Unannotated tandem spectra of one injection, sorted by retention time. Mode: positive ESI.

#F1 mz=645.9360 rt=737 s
487.3450 100
203.0439 67
447.2989 67
525.3499 60
207.0719 56
371.2557 53
572.3124 53
587.4333 53
131.0687 52
69.0731 49
413.1788 48
369.1907 46
427.0787 44
278.2121 42

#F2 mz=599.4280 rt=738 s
133.0907 100
517.9543 71
527.4176 65
319.2576 62
305.2467 60
557.3455 60
130.0392 59
317.2059 59
398.3353 59
145.0156 57
301.2805 57
141.9169 56
479.3331 56
389.2495 44

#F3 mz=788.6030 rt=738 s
788.6003 100
771.5887 45
772.5842 40
133.0845 34
89.0596 22
353.2388 17
313.3119 17
265.1720 15
177.1143 15
397.2467 15
117.0904 13
314.3281 11
265.1540 10
358.3486 10

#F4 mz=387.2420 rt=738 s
175.0539 100
148.0145 97
95.0849 86
299.1843 82
220.0087 77
370.2577 76
311.9083 72
177.0713 69
291.1593 66
341.0191 62
173.1078 60
346.2814 58
81.0783 57
109.0998 53

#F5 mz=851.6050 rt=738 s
851.6072 100
793.5684 2
511.0683 2
443.3072 2
834.3405 2
420.2733 1
246.7845 1
502.2382 1
565.9652 1
622.8383 1
793.5952 1
815.6779 1
473.1687 1
810.4591 1

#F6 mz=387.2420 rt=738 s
203.0892 100
189.0786 92
175.0545 78
231.1195 62
299.1942 62
147.0288 56
189.0690 46
106.0791 46
165.0701 45
167.0503 41
347.2367 37
175.0368 32
201.0774 29
125.1347 27

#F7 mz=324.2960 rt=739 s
149.1358 100
95.0901 67
284.2955 62
97.0974 59
135.1178 54
111.0895 43
111.1151 37
93.0700 36
100.0756 35
71.0909 34
109.1022 34
83.0905 31
79.0539 25
69.0686 24

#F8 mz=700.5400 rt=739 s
133.0853 100
683.5327 95
177.1160 90
225.2752 45
89.0592 39
117.0885 24
684.5359 22
313.3109 20
265.1656 18
175.1051 17
178.1205 17
596.8710 16
233.1735 15
131.0648 13

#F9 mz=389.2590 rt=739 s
389.2629 100
177.0828 29
237.0763 28
339.3155 23
273.1724 22
203.0928 20
163.0578 20
195.1762 17
245.1456 16
177.0735 15
301.1175 15
83.0799 15
69.0758 14
257.2249 14

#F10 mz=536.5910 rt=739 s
496.3076 100
406.3176 82
436.3256 82
435.3306 51
307.1693 48
337.2236 46
496.3975 46
113.0589 41
217.1878 41
100.1118 39
379.1532 39
421.2750 39
352.2603 38
153.0959 36

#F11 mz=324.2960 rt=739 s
69.0696 100
135.1160 100
139.1115 93
163.1494 84
95.0865 83
107.0873 83
97.0668 82
109.1061 78
114.0963 63
83.0890 59
79.0550 53
100.0778 53
137.1367 51
282.3171 50

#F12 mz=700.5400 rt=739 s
683.5300 100
133.0896 93
89.0595 75
221.1405 75
133.0828 73
177.1171 56
684.5383 50
89.0660 48
177.1044 23
313.3051 22
639.5120 21
125.1330 20
131.0692 18
459.2774 17

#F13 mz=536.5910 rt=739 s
109.1119 100
491.3496 80
474.3950 73
339.2073 66
300.2534 59
140.0690 58
119.0946 48
261.2083 48
528.8555 48
205.9948 47
325.1909 47
284.3158 45
311.3074 44
349.3537 44

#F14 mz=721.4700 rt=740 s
495.2774 100
689.5672 92
579.5132 90
419.2342 82
679.4339 73
592.5305 71
324.2653 67
479.3741 67
671.5089 59
703.4816 59
241.1823 55
503.5237 55
637.3962 55
668.9348 55

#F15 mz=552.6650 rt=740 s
309.0419 100
298.1233 75
512.2921 75
203.1866 67
319.2261 65
287.2420 60
424.3236 60
425.1431 60
514.3164 60
143.1096 56
474.4821 53
518.3779 51
96.0837 47
224.1610 45

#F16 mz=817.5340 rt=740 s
817.5300 100
689.3404 4
433.1136 4
805.7560 3
612.9089 2
801.4702 2
613.1902 2
488.2401 2
267.1624 2
749.5474 2
281.8364 2
552.1784 2
754.9375 2
545.2308 2

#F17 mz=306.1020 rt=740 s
277.0963 100
264.0852 30
137.1378 30
291.1115 26
292.1210 23
290.1129 21
254.0648 19
279.1080 19
234.1331 17
263.0741 17
191.0181 17
225.0708 17
276.0868 17
249.1539 15

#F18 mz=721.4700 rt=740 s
659.0488 100
580.5076 82
693.4470 70
377.1917 52
632.4509 52
636.7623 51
601.4246 42
328.8920 41
394.2570 41
579.5511 41
485.2816 39
686.4483 39
693.9402 38
237.1187 37

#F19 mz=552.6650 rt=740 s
310.3182 100
187.0726 62
133.0959 58
535.4517 51
511.3692 49
355.2779 48
517.4009 44
382.3314 42
130.0342 36
139.9145 29
262.1033 27
270.2119 27
322.1759 27
491.9867 26

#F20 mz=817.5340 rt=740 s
817.5337 100
716.1154 4
695.3558 3
803.1071 3
545.3593 2
119.9766 2
418.3630 2
755.9331 2
778.0196 2
217.1772 2
274.0922 2
528.8096 2
618.2457 2
803.2598 2

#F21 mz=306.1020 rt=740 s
291.1065 100
278.0982 46
277.0940 29
291.0970 26
275.0990 25
234.1207 19
292.1019 17
221.1144 16
263.1559 16
207.1028 15
266.0258 12
165.0485 12
109.0781 11
111.1151 11

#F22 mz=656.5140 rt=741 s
133.0865 100
639.5060 67
89.0611 52
177.1114 43
313.3136 33
177.1224 32
133.0938 24
415.2573 22
357.3271 16
640.5181 15
357.3470 14
416.2541 13
97.1063 12
141.1628 12

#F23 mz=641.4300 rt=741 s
612.4032 100
283.2751 99
469.3205 91
612.4255 90
554.3596 82
623.6260 80
283.2860 78
623.6055 77
232.1446 74
612.9072 74
315.2274 70
502.2322 65
383.2025 64
612.9280 62

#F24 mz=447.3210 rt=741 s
143.0950 100
369.2985 82
150.0917 78
187.0396 63
154.0576 61
135.0054 57
383.3315 57
289.2179 55
365.2901 53
407.2398 51
145.0461 49
175.1537 49
360.3299 49
407.1205 47

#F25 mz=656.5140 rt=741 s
133.0870 100
89.0612 38
639.5046 32
415.2620 28
177.1113 21
221.1366 15
221.1466 13
357.3418 13
177.1232 12
141.1711 11
309.1896 10
313.3075 9
640.5176 8
131.0755 7

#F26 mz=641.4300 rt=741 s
612.9077 100
612.4108 58
417.2037 56
437.3002 45
217.1163 42
612.4284 36
595.4876 34
613.4147 34
626.5905 34
352.1854 33
530.5189 33
526.3810 28
210.1462 27
233.1848 27

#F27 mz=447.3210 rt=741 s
369.3065 100
407.2603 68
407.3108 53
430.3293 52
407.2360 48
369.2862 47
259.1595 42
407.2084 39
107.0886 37
282.1871 36
375.2804 36
133.1077 34
158.9718 25
427.8110 24

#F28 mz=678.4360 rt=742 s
632.3676 100
501.3022 54
649.4156 49
532.3284 48
593.3854 38
633.4716 36
475.7842 35
117.0906 29
560.7226 29
411.2645 28
491.0652 28
528.4106 27
407.2937 26
271.1520 25

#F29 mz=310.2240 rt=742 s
159.1316 100
79.0600 83
72.0826 81
269.2525 61
270.3213 53
185.1287 49
193.0589 44
213.9952 38
98.0652 37
292.2050 36
186.1163 33
169.1013 32
65.0439 31
198.1363 27

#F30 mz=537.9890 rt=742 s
527.0961 100
187.0694 79
480.3745 57
125.1372 54
413.3636 45
154.0524 43
489.9783 35
351.3419 34
215.0543 31
309.2837 31
489.3166 31
89.0644 30
498.3991 30
153.0574 29

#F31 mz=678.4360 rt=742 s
678.4330 100
148.0334 43
233.1926 42
670.9617 41
425.1616 38
588.8612 36
317.7188 30
656.0525 26
537.4869 25
533.3672 23
545.3418 22
630.4474 21
358.2841 17
503.4395 17

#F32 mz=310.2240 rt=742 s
251.0862 100
172.1196 49
237.1129 47
310.2220 46
239.1623 43
295.1418 42
185.1384 38
209.1440 30
199.1544 29
292.2011 29
131.0440 28
281.1214 28
197.0739 27
158.1522 26

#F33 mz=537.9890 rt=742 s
414.8095 100
429.3557 86
471.2342 81
274.2692 43
528.1252 34
503.4224 32
67.0577 30
490.7720 30
253.1011 28
268.8460 28
479.2713 28
502.3761 28
135.0300 27
154.1206 27

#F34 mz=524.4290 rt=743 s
133.0856 100
89.0565 41
229.0717 34
89.0614 33
283.1712 24
403.2197 20
57.0742 20
371.3360 19
524.4299 18
483.3360 18
403.2404 17
134.0888 16
268.9640 15
71.0879 14

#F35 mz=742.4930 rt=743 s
173.1194 100
702.2561 79
708.4769 79
699.4402 63
133.0815 58
117.0598 54
590.8882 54
670.3934 51
618.4404 44
624.8898 44
621.9042 41
373.1982 39
572.3674 39
495.3196 38

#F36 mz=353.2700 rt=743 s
149.1314 100
81.0742 93
304.3255 90
191.1788 89
108.0623 87
293.1810 75
159.0603 69
312.3168 69
134.1112 63
201.1215 63
175.1495 62
242.1028 62
173.0897 56
248.2551 56

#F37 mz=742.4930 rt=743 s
175.1384 100
313.3227 37
591.3701 36
690.7371 28
289.7331 26
166.9003 25
732.5393 25
554.6456 24
249.1777 24
517.4619 24
472.3526 23
724.1262 22
111.1172 21
245.1834 21

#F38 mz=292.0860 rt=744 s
277.0956 100
262.0770 22
276.0863 21
209.1306 16
249.1586 15
105.0751 14
263.1645 14
91.0579 13
277.1761 13
153.0698 11
278.1027 11
262.1583 10
263.0786 10
161.0974 9

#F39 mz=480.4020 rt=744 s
439.3140 100
439.3315 38
436.2424 28
439.2938 22
157.0601 20
440.3305 19
441.2998 18
89.0589 17
319.1679 16
318.1713 16
413.3059 13
111.0518 13
265.1204 11
399.2577 11

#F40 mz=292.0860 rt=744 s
277.0906 100
178.9682 17
278.0997 16
259.1469 13
290.0974 13
248.1452 11
236.1556 10
130.1033 9
228.0717 9
262.0800 9
247.1342 8
105.0704 8
118.0638 8
201.0479 8

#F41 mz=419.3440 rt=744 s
379.3073 100
378.2825 27
339.1931 27
158.9701 22
89.0625 21
378.2985 20
379.3269 19
283.1409 18
337.1868 18
239.1293 16
175.1546 15
187.1637 15
355.0969 14
374.3144 14

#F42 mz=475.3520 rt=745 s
435.2564 100
435.2871 76
429.3462 41
287.2258 21
287.2402 19
429.2980 17
429.3259 16
277.1876 13
447.2779 10
430.3298 9
434.2519 8
209.1080 8
220.1376 6
313.2812 6

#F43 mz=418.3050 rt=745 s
377.2968 100
377.2778 87
377.3206 50
378.2975 40
369.2735 35
149.0290 28
188.1481 23
137.1317 22
95.0964 21
315.1069 21
133.1076 20
237.0971 20
149.0185 16
285.1404 14

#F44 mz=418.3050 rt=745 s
377.2936 100
377.2798 90
378.2931 67
137.1410 19
267.1801 19
312.2607 17
377.3122 16
400.3180 14
336.8313 13
229.1334 11
308.2304 11
383.3899 11
400.3373 10
235.2093 9

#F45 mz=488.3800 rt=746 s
219.0216 100
448.2857 37
449.1716 35
447.2636 34
391.3212 30
447.2896 29
185.1230 28
380.3249 27
290.1994 26
389.2907 25
470.3256 23
352.2104 21
411.3028 21
325.0426 20

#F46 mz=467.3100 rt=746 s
427.3163 100
349.3324 29
426.2840 14
215.0541 13
427.2314 12
345.1931 7
426.3171 7
216.9281 7
386.1898 6
385.1752 6
330.3120 5
427.2113 5
386.3246 5
166.1520 4

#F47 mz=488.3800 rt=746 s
401.3890 100
447.3509 98
447.2801 92
134.0795 46
471.3616 42
448.2851 39
219.0211 37
381.1593 36
447.2114 34
429.3541 32
261.1516 31
323.2082 31
435.4089 29
449.2947 28

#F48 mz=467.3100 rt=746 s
427.3179 100
427.3010 27
426.2966 14
349.3258 9
349.3380 9
385.1828 7
215.0511 7
427.2627 6
133.0831 6
399.2700 6
344.1946 6
427.1136 5
209.2050 5
215.0423 5

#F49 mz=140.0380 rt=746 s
100.0757 100
80.9737 21
58.0303 13
80.9795 12
98.9910 8
96.0829 8
57.9434 7
98.9647 5
69.0335 4
82.0704 4

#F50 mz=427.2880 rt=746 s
387.2741 100
387.2577 78
386.2625 42
215.0569 22
218.9700 16
387.2947 13
385.1337 13
355.1686 12
371.1649 12
345.2622 12
135.0835 11
147.1187 11
131.0015 10
261.2585 10

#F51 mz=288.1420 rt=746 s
259.1368 100
273.1555 53
259.1458 49
260.1408 23
172.0498 15
260.1500 14
273.1414 14
244.1174 12
258.1267 12
94.0715 12
221.1125 10
188.9762 9
148.0848 9
175.1646 8

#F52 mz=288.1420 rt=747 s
259.1373 100
273.1561 81
259.1493 31
260.1381 27
273.1454 25
164.1524 20
218.0109 13
169.0084 12
145.1071 12
167.1417 12
281.0356 11
215.1321 11
217.1157 11
274.1632 11

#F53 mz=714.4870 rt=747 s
173.1266 100
714.4836 93
381.3430 78
250.1940 69
541.3411 67
233.1819 64
157.1315 55
484.2386 46
181.0591 40
667.4365 40
350.2023 39
115.0763 37
140.0624 37
129.0871 36

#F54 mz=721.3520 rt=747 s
699.4712 100
453.1223 45
487.4022 43
453.0977 24
125.1018 23
269.2532 23
713.5876 20
455.8839 18
279.2409 15
291.0858 15
314.2019 15
551.4294 15
535.3704 13
549.6968 13

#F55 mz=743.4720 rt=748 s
617.4229 100
603.5139 93
265.1211 84
685.4539 75
280.0856 73
727.2752 73
475.2967 70
96.0417 66
588.6150 61
602.5427 59
736.1760 59
615.3273 57
652.1266 57
737.1255 57

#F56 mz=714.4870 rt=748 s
714.4894 100
685.9527 88
497.2091 78
487.0088 76
167.1148 62
325.2091 56
117.0922 48
446.1780 46
691.4530 43
175.1308 42
115.0781 41
133.0884 40
636.1992 37
400.2168 36

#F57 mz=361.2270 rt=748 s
344.2557 100
203.0885 29
345.2583 16
189.0744 13
175.0581 12
217.1061 10
165.0416 10
190.0831 9
121.0692 9
152.1030 8
259.1605 8
161.0419 7
176.0701 7
111.0115 6

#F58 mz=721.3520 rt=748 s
453.1142 100
309.0793 41
265.1139 32
269.2459 31
305.1032 25
231.2046 24
644.7347 22
454.1097 22
191.0288 21
210.1532 20
575.4572 19
613.2704 18
144.0284 16
319.0868 16

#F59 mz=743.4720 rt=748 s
743.4814 100
310.9572 15
603.5283 7
115.0853 5
293.1836 4
273.0461 4
615.4283 4
674.6845 4
363.1854 4
663.0636 4
133.0857 4
435.3260 4
531.3808 4
543.3862 4

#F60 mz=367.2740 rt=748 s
326.3425 100
109.0994 56
123.1163 48
327.3452 47
293.1443 38
317.3145 38
95.0860 36
367.2786 36
193.2058 33
227.1446 31
151.1475 27
229.1001 27
107.0867 26
69.0682 23

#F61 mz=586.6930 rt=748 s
208.1446 100
231.1001 75
459.1003 74
344.1779 52
387.2379 48
570.5602 47
559.3466 44
364.3608 41
382.0538 41
133.0650 37
204.0427 36
175.1446 35
486.4003 32
568.5009 32

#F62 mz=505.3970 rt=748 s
487.3983 100
168.1339 85
422.2826 60
185.1612 38
491.3024 36
423.2386 31
169.1416 27
278.2030 26
437.2549 24
439.3225 24
116.0837 22
229.0300 22
325.1656 22
344.1247 22

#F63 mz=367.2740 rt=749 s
109.1026 100
326.3440 76
81.0746 71
123.1211 66
95.0931 66
223.1031 65
121.1069 52
279.1283 51
163.1512 49
135.1172 40
107.0853 37
195.1069 36
265.1570 36
111.1151 36

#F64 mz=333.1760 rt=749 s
161.1368 100
236.9303 68
133.0526 58
237.1631 57
119.0912 55
222.1332 53
190.1525 50
276.0912 48
137.1007 43
251.1360 43
81.0733 42
240.2628 40
250.1601 40
181.0984 37

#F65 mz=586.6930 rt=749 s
270.2332 100
400.0953 100
459.3641 100
209.1438 86
545.3533 86
557.3596 83
89.0672 81
175.0478 72
195.0529 72
387.2336 72
482.4750 69
527.3959 69
467.2858 64
568.5291 64

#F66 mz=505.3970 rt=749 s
395.1444 100
185.1595 86
168.1462 80
487.8478 80
212.8221 60
218.1248 55
445.4327 52
374.7952 40
280.1602 39
417.2908 39
428.3339 37
443.4201 36
220.1712 34
466.2991 34

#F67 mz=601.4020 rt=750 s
601.3940 100
447.2922 23
117.0895 19
371.2518 16
505.3300 14
140.0731 13
258.2396 11
331.2095 11
389.2530 11
454.9736 11
309.1622 10
561.3480 9
371.2391 9
117.0984 9

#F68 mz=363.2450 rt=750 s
137.0426 100
177.0693 69
191.0972 53
266.2044 50
153.0401 45
277.1230 38
259.2416 36
163.0627 35
345.1671 34
163.0549 32
346.2539 31
55.0570 31
149.0343 31
72.0496 27

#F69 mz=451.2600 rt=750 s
411.2788 100
411.2625 53
411.2473 24
411.2270 24
395.2213 22
129.0785 19
395.2372 18
371.1758 17
307.0928 14
410.2544 14
135.1204 13
137.1346 13
72.0914 11
315.9110 11

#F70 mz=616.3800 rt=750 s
616.3763 100
467.3542 37
393.2758 27
344.8130 23
571.3354 23
390.6930 23
387.6686 22
157.1084 17
467.3076 15
491.3886 15
567.3505 15
374.8769 14
105.0648 13
443.2610 13

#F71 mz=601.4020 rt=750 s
175.1299 100
448.2992 87
482.3499 64
447.3079 63
261.0879 52
447.2863 48
316.9729 47
186.1204 44
452.7548 44
176.1404 42
542.3708 39
388.2400 34
529.4551 33
207.0793 32

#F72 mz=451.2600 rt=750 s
411.2726 100
299.1609 15
411.2438 14
451.2596 13
433.4159 12
395.2154 12
98.0944 9
410.2631 7
415.4024 6
364.2751 5
394.3184 5
406.3375 5
410.1926 5
160.1026 4

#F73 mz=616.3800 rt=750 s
616.3871 100
336.1548 12
599.1846 10
279.1053 10
409.0976 9
543.3182 8
349.2002 7
101.0616 7
203.1682 7
391.9138 6
437.0132 6
569.3124 6
194.1660 6
461.2628 6

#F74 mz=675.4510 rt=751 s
675.4599 100
131.0691 63
133.0928 52
103.0813 37
215.1732 31
139.0384 29
184.1319 22
671.4097 22
403.2210 22
309.3196 21
115.0812 20
636.3974 20
595.1041 20
419.2657 19

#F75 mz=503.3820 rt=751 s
456.2550 100
485.4156 84
203.0773 51
427.3127 51
219.1800 41
485.4428 37
485.3933 35
95.0800 28
303.2317 28
327.2619 28
278.1545 27
485.4850 27
421.2632 26
313.2687 24

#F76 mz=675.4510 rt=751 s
658.4297 100
117.0904 62
392.2041 57
448.3197 57
263.1960 56
74.0008 55
391.1825 51
131.0737 47
351.7873 47
403.0969 47
608.3682 47
557.3026 45
599.3712 44
453.1747 43

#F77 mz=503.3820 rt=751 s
274.1837 100
242.1241 77
405.2085 73
404.3659 68
273.1692 63
335.8123 63
365.1859 63
419.0818 63
247.0465 60
381.8053 58
291.1977 55
421.2442 50
157.1222 40
237.1180 40

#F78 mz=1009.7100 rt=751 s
1009.7012 100
967.6542 3
836.2155 3
701.7342 2
730.8401 2
927.9338 2
530.1609 2
107.9666 2
781.4069 2
893.5339 2
259.0903 1
733.4543 1
838.6516 1
127.0392 1

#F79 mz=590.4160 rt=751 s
278.1774 100
269.0367 67
545.3886 66
227.0823 61
363.3494 51
531.4564 49
553.5535 47
315.1895 44
317.2107 44
435.2594 43
474.3979 42
231.1472 38
577.3692 38
99.0846 37

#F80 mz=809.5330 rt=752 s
809.5418 100
727.4911 10
805.2359 7
725.0829 4
479.3398 4
608.3688 4
583.3741 3
661.3439 3
781.5177 3
279.1142 3
672.4705 3
386.2711 3
448.3300 3
549.2769 3

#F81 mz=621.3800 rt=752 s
559.4139 100
583.4096 95
570.3198 84
604.4789 81
175.1475 77
551.3528 74
278.0465 72
325.0765 70
210.1099 67
379.9245 65
577.3102 63
241.0344 56
245.1090 56
535.3896 56

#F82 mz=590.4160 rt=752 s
108.0950 100
201.1512 27
509.7923 24
145.1055 23
477.3121 21
195.1009 21
253.1075 21
420.1925 21
577.0385 21
361.9532 20
246.0816 19
335.2065 19
555.0040 19
112.1080 18

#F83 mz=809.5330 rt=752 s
712.3459 100
545.3475 83
793.5434 71
333.0053 68
663.2424 68
524.2783 63
657.9257 63
765.1812 63
612.3977 61
244.1673 59
351.2457 59
572.0493 59
587.2147 56
729.3827 56

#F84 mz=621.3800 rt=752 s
577.4128 100
292.2106 98
148.0522 88
609.4725 77
123.1229 72
446.1962 72
264.1673 67
494.2990 67
552.3761 60
100.1142 56
109.0973 56
142.0918 56
251.2349 56
279.2173 56

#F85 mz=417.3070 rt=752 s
377.2914 100
172.0187 25
377.3094 18
173.1460 16
385.2780 14
119.0905 13
231.0527 13
335.8356 12
124.0207 12
297.1259 11
373.3947 11
179.1018 10
327.3033 10
247.1244 10

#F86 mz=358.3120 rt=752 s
358.3072 100
116.0673 24
279.2143 13
301.1146 11
218.1080 10
231.1586 10
144.0744 10
205.0341 10
125.0161 9
195.1181 9
325.1235 9
119.0854 9
177.1148 9
330.3394 9

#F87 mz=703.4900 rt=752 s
703.4970 100
186.1206 4
563.5071 3
192.1568 3
563.4886 2
331.2170 2
432.3527 2
578.1216 2
283.9587 2
551.0060 2
676.8490 2
503.3027 2
625.3600 2
643.1370 2

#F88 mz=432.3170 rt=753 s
391.2959 100
392.3015 83
391.3195 44
117.0002 27
297.1796 21
144.9955 20
253.1855 20
341.1595 19
391.2723 16
326.9724 15
149.1313 14
207.1419 14
231.0592 14
267.1961 14

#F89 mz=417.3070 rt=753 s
377.2945 100
377.2788 69
378.3074 55
417.3067 52
346.2276 44
219.0507 36
203.1006 33
376.2650 27
146.0018 27
199.1464 25
163.1131 23
260.2516 23
399.2306 23
140.9630 21

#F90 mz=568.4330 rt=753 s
138.0919 100
238.1793 70
238.1912 40
156.1040 37
312.2143 31
256.1936 24
312.2288 21
313.2827 20
550.4411 17
329.1788 15
550.4821 15
117.0919 10
543.3263 10
550.4573 10

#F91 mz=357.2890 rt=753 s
147.0856 100
152.0308 78
97.1018 75
137.1424 73
113.1374 58
116.0634 53
161.1290 47
300.7793 47
189.1695 42
215.0713 42
133.0708 41
181.1189 41
83.0885 39
123.1187 39

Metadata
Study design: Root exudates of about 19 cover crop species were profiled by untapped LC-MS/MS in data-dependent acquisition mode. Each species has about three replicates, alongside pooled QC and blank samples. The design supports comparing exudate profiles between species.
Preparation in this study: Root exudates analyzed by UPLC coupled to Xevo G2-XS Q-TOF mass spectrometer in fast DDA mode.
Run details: run type: pooled QC
Data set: CoverCrop RootExudates LCMS/MS DDA
